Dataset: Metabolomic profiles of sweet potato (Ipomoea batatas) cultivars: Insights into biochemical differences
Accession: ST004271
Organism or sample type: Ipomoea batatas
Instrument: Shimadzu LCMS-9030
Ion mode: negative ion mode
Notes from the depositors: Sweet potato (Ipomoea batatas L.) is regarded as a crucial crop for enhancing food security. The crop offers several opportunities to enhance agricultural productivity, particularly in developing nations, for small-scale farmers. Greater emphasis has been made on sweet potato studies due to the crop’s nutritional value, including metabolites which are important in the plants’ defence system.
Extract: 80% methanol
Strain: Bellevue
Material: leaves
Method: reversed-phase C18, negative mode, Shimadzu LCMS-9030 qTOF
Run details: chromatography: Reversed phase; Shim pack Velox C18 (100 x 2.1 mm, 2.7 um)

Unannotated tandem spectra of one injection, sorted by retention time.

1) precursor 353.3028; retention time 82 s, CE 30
peak_mz:
107.0499, 127.0400, 134.0368, 135.0447, 155.0345, 161.0243, 173.0457, 179.0346, 191.0561, 191.1322, 191.1504
RelativeIntensity:
2, 3, 9, 85, 3, 5, 4, 32, 100, 2, 3

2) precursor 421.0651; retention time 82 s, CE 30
peak_mz:
179.0362, 191.0573, 201.0171, 375.0717
RelativeIntensity:
24, 5, 75, 100

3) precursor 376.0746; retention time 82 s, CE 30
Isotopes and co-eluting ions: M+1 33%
peak_mz:
136.0483, 180.0393, 201.0160, 202.0212, 376.0752
RelativeIntensity:
36, 69, 57, 100, 36

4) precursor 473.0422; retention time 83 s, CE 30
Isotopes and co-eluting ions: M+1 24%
peak_mz:
135.0441, 179.0361, 191.0562, 375.0714, 402.1391
RelativeIntensity:
31, 41, 100, 35, 9

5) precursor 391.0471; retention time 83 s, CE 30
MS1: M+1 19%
peak_mz:
135.0450, 173.0014, 179.0339, 216.9906, 391.0419
RelativeIntensity:
40, 36, 47, 100, 44

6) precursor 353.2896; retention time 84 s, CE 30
peak_mz:
107.0496, 111.0447, 127.0398, 134.0371, 135.0448, 135.1190, 161.0244, 173.0452, 179.0349, 191.0560, 191.1366, 191.1503
RelativeIntensity:
2, 3, 4, 10, 83, 2, 3, 3, 33, 100, 3, 2

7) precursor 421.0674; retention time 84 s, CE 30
peak_mz:
135.0436, 179.0345, 201.0169, 259.0295, 375.0713
RelativeIntensity:
16, 59, 82, 10, 100

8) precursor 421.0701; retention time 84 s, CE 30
peak_mz:
179.0347, 201.0169, 254.9806, 375.0708
RelativeIntensity:
40, 98, 6, 100

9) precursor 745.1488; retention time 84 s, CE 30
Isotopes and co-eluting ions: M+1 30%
peak_mz:
353.0887, 375.0710, 391.0444
RelativeIntensity:
20, 74, 100

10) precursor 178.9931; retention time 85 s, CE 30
peak_mz:
107.0495
RelativeIntensity:
100

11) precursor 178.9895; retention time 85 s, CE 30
peak_mz:
135.0458
RelativeIntensity:
100

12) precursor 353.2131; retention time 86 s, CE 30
peak_mz:
111.0444, 127.0399, 134.0371, 135.0448, 135.1185, 161.0245, 173.0456, 179.0347, 191.0560, 191.1336
RelativeIntensity:
3, 3, 9, 79, 3, 4, 3, 31, 100, 3
